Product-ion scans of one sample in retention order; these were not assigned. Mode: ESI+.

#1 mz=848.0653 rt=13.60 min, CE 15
|mz|Int.|
|---|---|
|110.071|67|
|129.105|100|
|130.052|39|
|759.888|66|
|772.075|38|
|786.494|40|
|809.161|39|
|833.299|39|
|838.512|66|
|843.438|47|

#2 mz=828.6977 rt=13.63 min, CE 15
|mz|Int.|
|---|---|
|110.072|100|
|129.104|81|
|139.089|50|
|182.980|51|
|258.279|54|
|747.008|60|
|783.104|49|
|788.531|61|
|812.401|55|
|816.023|57|

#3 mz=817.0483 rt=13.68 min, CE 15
|mz|Int.|
|---|---|
|110.072|100|
|129.103|70|
|136.076|80|
|169.134|68|
|715.364|49|
|799.449|80|
|806.517|51|
|806.682|51|
|812.502|73|
|812.891|53|

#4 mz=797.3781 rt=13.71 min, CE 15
|mz|Int.|
|---|---|
|107.080|51|
|110.072|100|
|129.103|81|
|198.172|54|
|305.685|61|
|758.626|67|
|775.078|86|
|786.879|58|
|789.377|75|
|791.746|58|

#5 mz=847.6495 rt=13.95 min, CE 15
|mz|Int.|
|---|---|
|110.071|100|
|120.081|50|
|129.102|77|
|771.623|48|
|783.239|55|
|823.382|67|
|841.258|55|
|841.749|66|
|845.268|82|
|845.896|52|

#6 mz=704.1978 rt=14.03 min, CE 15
|mz|Int.|
|---|---|
|101.072|2|
|110.069|2|
|110.073|2|
|115.085|1|
|129.104|2|
|578.281|1|
|645.147|2|
|645.168|2|
|701.094|1|
|704.199|100|

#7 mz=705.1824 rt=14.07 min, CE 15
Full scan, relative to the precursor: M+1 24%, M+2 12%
|mz|Int.|
|---|---|
|704.199|1|
|705.183|100|

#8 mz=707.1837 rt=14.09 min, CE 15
|mz|Int.|
|---|---|
|129.063|1|
|129.100|1|
|240.132|1|
|382.181|1|
|591.311|1|
|640.814|1|
|687.288|2|
|705.174|1|
|705.188|2|
|707.184|100|

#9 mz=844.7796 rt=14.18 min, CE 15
|mz|Int.|
|---|---|
|110.071|100|
|129.103|46|
|136.078|46|
|753.390|65|
|757.114|49|
|760.985|53|
|793.072|48|
|803.311|55|
|835.634|57|
|842.043|67|

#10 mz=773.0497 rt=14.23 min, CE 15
|mz|Int.|
|---|---|
|110.072|83|
|129.100|49|
|129.104|66|
|147.076|45|
|612.654|39|
|656.858|40|
|730.357|55|
|743.755|53|
|767.795|40|
|769.867|100|

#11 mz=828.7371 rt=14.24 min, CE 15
|mz|Int.|
|---|---|
|110.072|100|
|129.105|82|
|251.057|58|
|281.050|85|
|355.067|63|
|712.355|67|
|775.958|70|
|816.088|70|
|823.612|63|
|825.104|60|

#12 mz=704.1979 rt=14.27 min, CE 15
|mz|Int.|
|---|---|
|101.078|2|
|110.071|2|
|129.033|2|
|129.104|2|
|193.032|3|
|209.943|4|
|211.148|2|
|215.140|2|
|645.162|5|
|704.198|100|

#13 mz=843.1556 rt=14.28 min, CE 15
|mz|Int.|
|---|---|
|110.072|83|
|129.102|100|
|725.353|50|
|758.113|57|
|803.887|48|
|813.154|75|
|821.143|54|
|834.006|67|
|837.910|53|
|839.152|50|

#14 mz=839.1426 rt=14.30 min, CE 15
|mz|Int.|
|---|---|
|110.072|100|
|120.081|62|
|129.101|55|
|234.084|66|
|418.700|50|
|657.353|57|
|786.382|61|
|810.032|49|
|812.465|50|
|832.914|55|

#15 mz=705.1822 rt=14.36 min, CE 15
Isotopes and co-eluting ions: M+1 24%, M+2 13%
|mz|Int.|
|---|---|
|704.203|1|
|705.183|100|

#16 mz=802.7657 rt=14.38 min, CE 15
|mz|Int.|
|---|---|
|110.071|100|
|129.103|71|
|136.077|52|
|278.179|83|
|669.335|43|
|715.502|43|
|718.030|71|
|745.218|45|
|779.112|53|
|801.063|51|

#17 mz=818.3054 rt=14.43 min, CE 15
|mz|Int.|
|---|---|
|110.071|92|
|129.103|49|
|696.759|47|
|754.390|60|
|774.082|45|
|793.958|46|
|803.747|52|
|810.379|66|
|812.703|48|
|816.402|100|

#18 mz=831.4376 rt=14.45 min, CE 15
|mz|Int.|
|---|---|
|110.071|31|
|129.102|47|
|147.068|23|
|221.083|22|
|221.088|44|
|266.999|43|
|281.051|100|
|355.068|95|
|355.074|41|
|356.067|30|

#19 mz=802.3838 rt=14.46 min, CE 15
|mz|Int.|
|---|---|
|110.073|100|
|129.102|65|
|136.080|51|
|544.775|61|
|746.346|58|
|747.397|57|
|759.610|56|
|782.065|59|
|795.070|60|
|799.426|69|

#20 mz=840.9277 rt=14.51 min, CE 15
|mz|Int.|
|---|---|
|110.071|49|
|120.082|42|
|129.104|69|
|761.354|53|
|820.747|73|
|821.635|52|
|824.528|48|
|834.171|48|
|837.941|50|
|840.939|100|

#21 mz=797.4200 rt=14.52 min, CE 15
|mz|Int.|
|---|---|
|110.072|77|
|129.104|100|
|136.076|73|
|500.753|44|
|705.002|37|
|725.836|39|
|742.245|37|
|772.051|43|
|793.385|42|
|793.958|38|

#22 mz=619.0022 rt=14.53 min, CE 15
|mz|Int.|
|---|---|
|182.122|22|
|213.088|40|
|228.104|26|
|483.257|26|
|521.790|33|
|532.633|27|
|537.293|25|
|575.000|21|
|598.326|25|
|618.997|100|

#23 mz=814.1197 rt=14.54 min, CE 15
|mz|Int.|
|---|---|
|110.071|48|
|120.080|73|
|129.102|100|
|136.074|40|
|325.186|35|
|534.492|35|
|632.350|35|
|751.285|54|
|775.095|51|
|810.934|38|

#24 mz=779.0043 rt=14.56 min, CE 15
|mz|Int.|
|---|---|
|162.109|59|
|176.813|83|
|184.848|56|
|369.856|91|
|692.160|56|
|700.685|81|
|752.567|51|
|761.398|53|
|763.320|100|
|769.378|59|

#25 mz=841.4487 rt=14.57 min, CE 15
|mz|Int.|
|---|---|
|110.072|62|
|129.102|61|
|277.021|61|
|317.084|85|
|778.833|87|
|815.684|81|
|822.259|93|
|824.641|66|
|827.033|100|
|829.461|90|

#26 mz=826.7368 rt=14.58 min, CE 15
|mz|Int.|
|---|---|
|110.073|69|
|120.080|53|
|129.104|100|
|591.796|35|
|727.568|38|
|807.117|46|
|807.559|35|
|813.108|36|
|821.740|35|
|824.603|66|

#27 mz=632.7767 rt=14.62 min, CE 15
|mz|Int.|
|---|---|
|120.006|15|
|123.049|18|
|133.919|17|
|288.188|17|
|340.898|12|
|359.166|24|
|575.754|23|
|624.261|63|
|624.764|34|
|632.778|100|

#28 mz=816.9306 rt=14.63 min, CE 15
|mz|Int.|
|---|---|
|110.070|44|
|120.082|50|
|129.103|100|
|359.210|44|
|668.834|48|
|697.978|45|
|803.744|48|
|807.752|52|
|808.328|43|
|813.573|53|

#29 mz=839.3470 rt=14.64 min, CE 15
|mz|Int.|
|---|---|
|110.071|38|
|120.080|47|
|129.102|100|
|727.190|36|
|732.151|36|
|742.029|51|
|804.809|33|
|809.550|38|
|825.946|49|
|837.419|34|

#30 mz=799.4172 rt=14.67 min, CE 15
|mz|Int.|
|---|---|
|110.072|100|
|129.102|100|
|410.244|43|
|578.286|50|
|636.986|53|
|701.832|43|
|704.857|40|
|749.654|51|
|795.054|51|
|797.417|56|

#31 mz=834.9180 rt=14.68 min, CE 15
|mz|Int.|
|---|---|
|110.071|85|
|120.079|72|
|129.103|100|
|221.084|82|
|226.125|65|
|283.055|92|
|355.073|97|
|357.071|80|
|688.563|65|
|786.496|65|

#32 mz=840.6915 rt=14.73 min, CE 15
|mz|Int.|
|---|---|
|110.073|94|
|129.102|64|
|444.533|60|
|706.653|100|
|721.702|66|
|742.708|83|
|779.885|65|
|796.779|60|
|827.092|65|
|833.999|65|

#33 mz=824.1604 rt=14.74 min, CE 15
|mz|Int.|
|---|---|
|129.102|100|
|136.077|67|
|737.752|52|
|743.202|56|
|773.097|74|
|783.380|51|
|814.039|53|
|817.018|97|
|819.557|73|
|821.493|73|

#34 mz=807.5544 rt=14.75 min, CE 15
|mz|Int.|
|---|---|
|110.071|82|
|120.081|73|
|129.104|89|
|155.082|73|
|174.143|100|
|267.035|68|
|758.200|77|
|797.707|65|
|805.914|81|
|807.566|68|

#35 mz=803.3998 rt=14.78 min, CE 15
|mz|Int.|
|---|---|
|110.071|100|
|129.100|49|
|705.065|47|
|717.080|71|
|750.489|44|
|759.397|44|
|761.175|57|
|765.654|44|
|777.157|55|
|800.615|45|

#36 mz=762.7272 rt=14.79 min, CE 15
|mz|Int.|
|---|---|
|110.073|54|
|120.081|100|
|129.103|80|
|167.081|44|
|563.955|46|
|699.816|49|
|706.638|69|
|745.891|77|
|752.538|55|
|762.738|46|

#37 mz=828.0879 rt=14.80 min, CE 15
|mz|Int.|
|---|---|
|110.072|87|
|120.079|78|
|129.102|85|
|512.744|59|
|688.583|55|
|759.581|70|
|803.480|78|
|825.011|56|
|825.330|61|
|825.612|100|

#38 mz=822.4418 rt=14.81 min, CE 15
|mz|Int.|
|---|---|
|129.104|100|
|136.076|92|
|712.802|54|
|715.703|59|
|779.364|58|
|805.404|64|
|810.422|60|
|818.421|57|
|820.434|59|
|822.453|70|

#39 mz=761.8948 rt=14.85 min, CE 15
|mz|Int.|
|---|---|
|115.968|52|
|129.102|100|
|149.044|49|
|149.839|53|
|159.993|82|
|216.039|50|
|366.166|51|
|690.683|64|
|746.215|66|
|759.381|50|

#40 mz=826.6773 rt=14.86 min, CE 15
|mz|Int.|
|---|---|
|113.957|34|
|129.104|100|
|162.076|27|
|760.592|34|
|781.946|30|
|782.615|27|
|784.050|33|
|784.388|38|
|800.524|40|
|823.552|38|

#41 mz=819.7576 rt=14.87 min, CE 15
|mz|Int.|
|---|---|
|120.082|65|
|129.101|99|
|722.359|65|
|737.046|59|
|740.518|60|
|749.044|100|
|784.798|59|
|795.560|62|
|805.690|65|
|814.536|57|

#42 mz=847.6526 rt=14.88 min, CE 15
|mz|Int.|
|---|---|
|110.071|65|
|120.081|80|
|129.100|68|
|527.158|63|
|791.242|100|
|808.351|84|
|820.760|86|
|840.469|81|
|840.914|83|
|845.482|63|

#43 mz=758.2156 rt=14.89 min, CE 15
|mz|Int.|
|---|---|
|129.102|18|
|147.065|21|
|207.036|18|
|221.084|20|
|281.051|100|
|283.050|18|
|341.017|62|
|342.017|25|
|415.038|13|
|429.087|16|

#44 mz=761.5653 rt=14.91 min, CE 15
|mz|Int.|
|---|---|
|110.072|67|
|120.080|52|
|129.103|60|
|133.998|49|
|136.077|86|
|260.215|47|
|383.881|46|
|730.640|100|
|752.613|88|
|754.230|81|

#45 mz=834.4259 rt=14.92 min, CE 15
|mz|Int.|
|---|---|
|129.104|53|
|147.068|48|
|207.028|46|
|281.048|89|
|355.073|100|
|357.066|52|
|824.254|59|
|830.509|43|
|831.171|59|
|834.418|45|

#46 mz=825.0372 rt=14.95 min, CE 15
|mz|Int.|
|---|---|
|120.082|72|
|127.038|73|
|129.104|91|
|145.052|81|
|162.077|100|
|647.403|100|
|769.158|73|
|791.952|73|
|800.388|74|
|810.030|77|

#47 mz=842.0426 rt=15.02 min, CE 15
|mz|Int.|
|---|---|
|110.072|76|
|120.082|70|
|127.087|66|
|788.379|70|
|791.528|49|
|801.174|57|
|812.012|62|
|813.768|53|
|839.160|53|
|842.043|100|

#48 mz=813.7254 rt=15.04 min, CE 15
|mz|Int.|
|---|---|
|129.103|100|
|176.089|45|
|644.143|43|
|652.033|45|
|727.547|44|
|747.062|48|
|761.762|46|
|784.350|45|
|789.039|60|
|791.162|44|

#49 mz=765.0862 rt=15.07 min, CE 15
|mz|Int.|
|---|---|
|110.071|14|
|126.847|13|
|129.101|11|
|612.376|12|
|645.249|10|
|707.714|11|
|709.594|10|
|763.300|15|
|765.077|59|
|765.093|100|

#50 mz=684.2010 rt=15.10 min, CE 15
|mz|Int.|
|---|---|
|147.066|31|
|207.033|31|
|221.084|41|
|267.000|26|
|281.052|25|
|341.018|100|
|342.018|34|
|355.069|34|
|429.088|43|
|430.086|24|

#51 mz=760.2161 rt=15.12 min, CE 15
|mz|Int.|
|---|---|
|147.066|27|
|207.034|32|
|221.082|33|
|281.051|100|
|282.050|45|
|283.049|57|
|326.965|22|
|341.021|23|
|342.015|25|
|343.014|41|

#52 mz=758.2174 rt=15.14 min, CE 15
|mz|Int.|
|---|---|
|147.066|24|
|207.033|19|
|221.084|28|
|281.051|100|
|282.050|29|
|326.966|19|
|341.017|39|
|342.019|17|
|355.070|22|
|415.037|15|

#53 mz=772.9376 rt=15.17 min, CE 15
|mz|Int.|
|---|---|
|129.105|57|
|590.951|52|
|629.326|53|
|644.877|55|
|659.716|55|
|694.859|100|
|739.057|52|
|746.636|61|
|768.797|60|
|771.403|55|

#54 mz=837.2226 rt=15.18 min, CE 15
|mz|Int.|
|---|---|
|281.047|39|
|355.071|48|
|357.062|56|
|357.074|52|
|358.066|57|
|755.111|40|
|763.375|47|
|783.404|74|
|817.401|100|
|824.368|38|

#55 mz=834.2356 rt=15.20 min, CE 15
|mz|Int.|
|---|---|
|147.066|28|
|207.033|28|
|221.084|82|
|267.000|42|
|281.050|97|
|282.053|31|
|283.048|37|
|355.068|100|
|356.068|74|
|357.068|64|

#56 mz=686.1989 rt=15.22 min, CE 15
|mz|Int.|
|---|---|
|147.066|39|
|207.034|56|
|221.083|81|
|341.011|44|
|341.017|100|
|342.013|63|
|343.016|88|
|356.072|54|
|430.092|41|
|431.085|51|

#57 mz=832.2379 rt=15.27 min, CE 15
|mz|Int.|
|---|---|
|147.066|22|
|207.032|18|
|221.084|51|
|266.999|38|
|281.051|76|
|282.051|19|
|341.017|30|
|355.069|100|
|356.068|26|
|357.065|15|

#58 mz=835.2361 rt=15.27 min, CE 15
|mz|Int.|
|---|---|
|147.066|47|
|221.085|90|
|266.997|51|
|281.052|95|
|283.046|63|
|355.067|60|
|355.076|54|
|356.065|44|
|356.072|67|
|357.068|100|

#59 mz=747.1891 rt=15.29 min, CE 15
|mz|Int.|
|---|---|
|142.069|7|
|203.085|6|
|512.232|6|
|567.781|6|
|686.970|9|
|703.901|6|
|715.401|6|
|743.998|7|
|744.356|11|
|747.196|100|

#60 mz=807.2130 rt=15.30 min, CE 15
|mz|Int.|
|---|---|
|546.354|13|
|676.367|9|
|769.195|7|
|788.409|8|
|796.621|8|
|803.014|8|
|805.115|10|
|805.378|10|
|805.653|8|
|807.211|100|

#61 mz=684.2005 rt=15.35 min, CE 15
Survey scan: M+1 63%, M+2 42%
|mz|Int.|
|---|---|
|147.066|22|
|207.032|32|
|221.085|33|
|266.998|31|
|281.053|21|
|324.986|15|
|341.017|100|
|342.019|31|
|355.071|32|
|429.086|36|

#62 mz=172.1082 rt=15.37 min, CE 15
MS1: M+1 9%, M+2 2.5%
|mz|Int.|
|---|---|
|100.476|75|
|138.949|100|

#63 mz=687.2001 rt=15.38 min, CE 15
|mz|Int.|
|---|---|
|147.067|40|
|207.030|37|
|221.086|50|
|223.081|32|
|267.000|40|
|341.017|79|
|343.014|100|
|357.066|46|
|431.085|68|
|432.087|32|

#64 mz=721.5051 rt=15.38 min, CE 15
|mz|Int.|
|---|---|
|129.102|55|
|136.076|59|
|606.257|63|
|652.658|52|
|672.301|58|
|676.434|62|
|692.347|100|
|693.783|51|
|711.683|54|
|718.379|50|

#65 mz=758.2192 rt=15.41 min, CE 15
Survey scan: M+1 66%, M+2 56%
|mz|Int.|
|---|---|
|147.066|25|
|207.032|20|
|221.085|27|
|281.051|100|
|282.052|27|
|326.965|18|
|341.017|43|
|355.070|16|
|415.034|14|
|429.090|12|

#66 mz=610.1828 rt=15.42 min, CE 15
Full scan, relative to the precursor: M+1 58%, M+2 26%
|mz|Int.|
|---|---|
|221.085|42|
|231.043|26|
|266.996|34|
|267.004|24|
|281.050|48|
|355.070|100|
|356.069|36|
|357.069|13|
|400.978|13|
|400.986|13|

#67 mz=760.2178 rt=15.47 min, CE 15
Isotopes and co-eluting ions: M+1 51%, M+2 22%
|mz|Int.|
|---|---|
|147.067|29|
|207.032|20|
|221.084|36|
|281.051|100|
|282.052|56|
|283.048|45|
|341.018|42|
|342.020|28|
|343.014|23|
|760.218|18|

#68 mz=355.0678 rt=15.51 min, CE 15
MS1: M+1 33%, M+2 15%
|mz|Int.|
|---|---|
|206.995|15|
|224.934|13|
|250.968|100|
|266.996|89|
|267.005|37|
|267.999|31|
|285.007|17|
|296.916|13|
|324.978|17|
|341.276|12|

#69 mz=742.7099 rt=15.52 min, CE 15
|mz|Int.|
|---|---|
|120.082|29|
|151.087|28|
|221.088|30|
|267.093|36|
|529.306|20|
|658.326|20|
|675.931|25|
|685.296|22|
|735.382|19|
|742.710|100|

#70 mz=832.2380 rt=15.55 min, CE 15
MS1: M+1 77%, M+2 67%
|mz|Int.|
|---|---|
|147.066|18|
|207.032|18|
|221.085|50|
|266.999|32|
|281.051|69|
|282.051|20|
|341.017|31|
|355.069|100|
|356.069|35|
|357.068|18|

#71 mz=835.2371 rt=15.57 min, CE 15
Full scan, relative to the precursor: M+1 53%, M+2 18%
|mz|Int.|
|---|---|
|147.067|40|
|207.032|40|
|221.084|69|
|266.999|50|
|281.052|96|
|282.051|64|
|283.048|60|
|355.068|100|
|356.071|84|
|357.068|87|

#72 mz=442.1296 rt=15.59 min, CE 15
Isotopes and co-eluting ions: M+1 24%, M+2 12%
|mz|Int.|
|---|---|
|207.039|6|
|223.053|10|
|224.083|7|
|324.978|10|
|339.065|7|
|341.019|7|
|355.061|100|
|356.066|37|
|357.056|11|
|420.737|8|

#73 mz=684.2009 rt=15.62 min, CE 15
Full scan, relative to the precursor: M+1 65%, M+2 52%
|mz|Int.|
|---|---|
|147.065|26|
|207.033|41|
|221.084|47|
|266.998|24|
|281.051|28|
|341.018|100|
|343.016|20|
|355.069|29|
|429.087|43|
|430.087|23|

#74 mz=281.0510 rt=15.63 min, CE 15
|mz|Int.|
|---|---|
|179.003|17|
|184.953|34|
|186.037|75|
|191.000|32|
|205.017|21|
|248.988|100|
|250.965|25|
|265.021|40|
|281.047|16|
|281.055|24|

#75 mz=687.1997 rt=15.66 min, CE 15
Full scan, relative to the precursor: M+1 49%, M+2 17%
|mz|Int.|
|---|---|
|207.031|49|
|208.033|46|
|221.082|49|
|281.050|45|
|283.049|48|
|341.013|62|
|342.015|40|
|343.017|100|
|357.070|45|
|431.086|95|

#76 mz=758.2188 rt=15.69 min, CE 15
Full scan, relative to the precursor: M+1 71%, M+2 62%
|mz|Int.|
|---|---|
|147.066|25|
|207.034|20|
|221.084|25|
|281.050|100|
|282.053|22|
|326.966|16|
|341.016|39|
|355.070|17|
|415.037|13|
|503.105|14|

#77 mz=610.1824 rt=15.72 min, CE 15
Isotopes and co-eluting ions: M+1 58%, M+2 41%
|mz|Int.|
|---|---|
|147.066|27|
|221.085|71|
|266.999|80|
|267.998|18|
|281.050|68|
|355.069|100|
|356.063|21|
|356.074|12|
|357.065|19|
|400.984|34|

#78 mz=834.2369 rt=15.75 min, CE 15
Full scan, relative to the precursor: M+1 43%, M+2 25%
|mz|Int.|
|---|---|
|147.066|43|
|207.033|27|
|221.084|65|
|266.999|37|
|281.050|90|
|282.054|37|
|283.049|29|
|355.069|100|
|356.070|67|
|357.066|55|

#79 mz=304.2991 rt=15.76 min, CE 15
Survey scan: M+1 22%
|mz|Int.|
|---|---|
|125.872|12|
|178.966|13|
|212.238|100|
|218.161|9|
|248.990|23|
|250.965|9|
|262.178|26|
|265.021|9|
|272.168|9|
|304.301|54|

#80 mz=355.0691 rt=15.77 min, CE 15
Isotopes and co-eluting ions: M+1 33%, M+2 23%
|mz|Int.|
|---|---|
|146.025|8|
|222.937|11|
|250.968|49|
|266.998|100|
|268.000|18|
|268.994|12|
|285.009|7|
|326.968|7|
|341.015|10|
|355.069|9|

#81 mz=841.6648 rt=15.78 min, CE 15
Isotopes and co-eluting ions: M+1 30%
|mz|Int.|
|---|---|
|167.084|3|
|183.216|12|
|236.229|3|
|509.362|6|
|551.494|3|
|573.485|6|
|596.941|4|
|814.609|3|
|835.443|3|
|841.665|100|

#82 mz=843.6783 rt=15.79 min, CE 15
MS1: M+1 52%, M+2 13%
|mz|Int.|
|---|---|
|121.099|7|
|277.286|10|
|547.467|15|
|573.486|10|
|575.497|33|
|575.507|15|
|745.687|8|
|752.760|7|
|843.669|72|
|843.686|100|

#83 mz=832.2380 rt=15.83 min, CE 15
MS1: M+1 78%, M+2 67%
|mz|Int.|
|---|---|
|147.066|24|
|221.084|50|
|266.999|33|
|281.051|81|
|282.051|24|
|341.018|25|
|355.069|100|
|356.069|34|
|357.067|18|
|832.235|18|

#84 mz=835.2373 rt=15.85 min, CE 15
|mz|Int.|
|---|---|
|147.066|36|
|221.084|55|
|223.082|34|
|281.051|91|
|282.052|38|
|283.050|49|
|355.069|100|
|356.067|44|
|357.067|95|
|563.505|45|

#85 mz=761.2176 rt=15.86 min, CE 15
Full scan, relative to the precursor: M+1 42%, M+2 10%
|mz|Int.|
|---|---|
|207.032|32|
|221.084|38|
|281.051|100|
|282.048|34|
|282.055|34|
|283.047|73|
|283.054|42|
|341.017|46|
|342.020|40|
|343.016|43|

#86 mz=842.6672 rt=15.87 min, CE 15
|mz|Int.|
|---|---|
|115.850|36|
|221.077|11|
|502.212|12|
|547.474|16|
|566.931|13|
|573.484|23|
|752.172|12|
|836.389|15|
|842.657|100|
|842.674|96|

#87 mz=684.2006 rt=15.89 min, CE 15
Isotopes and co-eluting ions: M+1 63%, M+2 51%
|mz|Int.|
|---|---|
|147.066|27|
|207.033|31|
|221.084|41|
|266.999|29|
|281.050|25|
|341.017|100|
|342.019|31|
|343.016|20|
|355.069|36|
|429.087|35|

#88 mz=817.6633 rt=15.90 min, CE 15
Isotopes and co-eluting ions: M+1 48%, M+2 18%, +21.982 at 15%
|mz|Int.|
|---|---|
|101.856|10|
|219.919|21|
|285.244|7|
|521.448|5|
|521.463|9|
|547.466|14|
|549.489|45|
|577.510|7|
|682.066|11|
|817.662|100|

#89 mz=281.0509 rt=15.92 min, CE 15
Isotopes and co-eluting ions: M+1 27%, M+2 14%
|mz|Int.|
|---|---|
|178.966|17|
|192.982|22|
|205.019|37|
|207.031|23|
|248.990|100|
|249.991|19|
|250.986|32|
|265.020|78|
|266.999|26|
|281.052|33|

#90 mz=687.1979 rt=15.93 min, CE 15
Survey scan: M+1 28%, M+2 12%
|mz|Int.|
|---|---|
|207.031|52|
|221.083|50|
|266.998|45|
|341.021|64|
|342.015|69|
|343.012|100|
|343.019|52|
|357.066|77|
|431.084|48|
|431.092|45|

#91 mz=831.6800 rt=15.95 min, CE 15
|mz|Int.|
|---|---|
|147.066|27|
|207.033|20|
|221.084|48|
|266.999|36|
|281.051|69|
|282.052|19|
|341.018|26|
|355.069|100|
|356.068|23|
|831.675|15|

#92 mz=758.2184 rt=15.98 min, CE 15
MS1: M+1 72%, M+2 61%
|mz|Int.|
|---|---|
|147.066|23|
|207.033|20|
|221.084|26|
|267.001|14|
|281.051|100|
|282.051|27|
|326.965|14|
|341.017|46|
|355.069|17|
|415.036|15|

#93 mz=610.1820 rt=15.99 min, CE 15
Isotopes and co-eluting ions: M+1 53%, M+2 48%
|mz|Int.|
|---|---|
|147.066|17|
|221.085|36|
|266.999|61|
|268.000|16|
|268.996|14|
|281.050|46|
|326.964|14|
|355.070|100|
|356.072|33|
|400.980|13|

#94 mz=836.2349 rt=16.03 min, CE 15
|mz|Int.|
|---|---|
|221.084|35|
|281.055|29|
|283.050|31|
|356.070|37|
|357.066|48|
|549.483|32|
|563.505|43|
|564.511|26|
|565.515|100|
|577.521|38|

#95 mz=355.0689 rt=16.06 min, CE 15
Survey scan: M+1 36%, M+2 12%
|mz|Int.|
|---|---|
|178.963|16|
|222.937|14|
|250.966|51|
|250.974|28|
|251.965|17|
|266.998|100|
|267.006|18|
|268.000|19|
|268.995|17|
|339.184|12|

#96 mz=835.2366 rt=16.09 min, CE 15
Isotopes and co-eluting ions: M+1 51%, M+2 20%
|mz|Int.|
|---|---|
|221.084|59|
|281.047|57|
|281.053|55|
|283.047|71|
|355.070|65|
|356.068|49|
|357.067|100|
|537.487|50|
|563.501|45|
|565.520|58|

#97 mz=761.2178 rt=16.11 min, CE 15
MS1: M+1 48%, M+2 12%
|mz|Int.|
|---|---|
|147.065|24|
|207.033|18|
|221.086|20|
|281.051|100|
|282.053|42|
|283.046|48|
|341.017|31|
|342.018|19|
|343.015|47|
|761.222|18|

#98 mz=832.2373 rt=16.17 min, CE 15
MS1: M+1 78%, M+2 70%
|mz|Int.|
|---|---|
|147.066|23|
|207.032|17|
|221.085|49|
|267.000|30|
|281.051|85|
|282.053|17|
|341.017|33|
|355.070|100|
|356.070|40|
|357.067|19|

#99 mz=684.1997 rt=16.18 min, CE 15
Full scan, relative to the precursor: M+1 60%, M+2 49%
|mz|Int.|
|---|---|
|147.066|24|
|207.032|30|
|221.084|34|
|266.999|27|
|281.051|22|
|341.018|100|
|342.017|30|
|343.016|20|
|355.069|34|
|429.088|46|

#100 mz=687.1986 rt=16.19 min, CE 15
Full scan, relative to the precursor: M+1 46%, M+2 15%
|mz|Int.|
|---|---|
|147.066|49|
|207.032|50|
|223.084|44|
|341.018|70|
|342.012|43|
|342.020|51|
|343.014|100|
|344.014|41|
|357.069|42|
|431.088|44|

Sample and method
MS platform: Waters SYNAPT G2-S
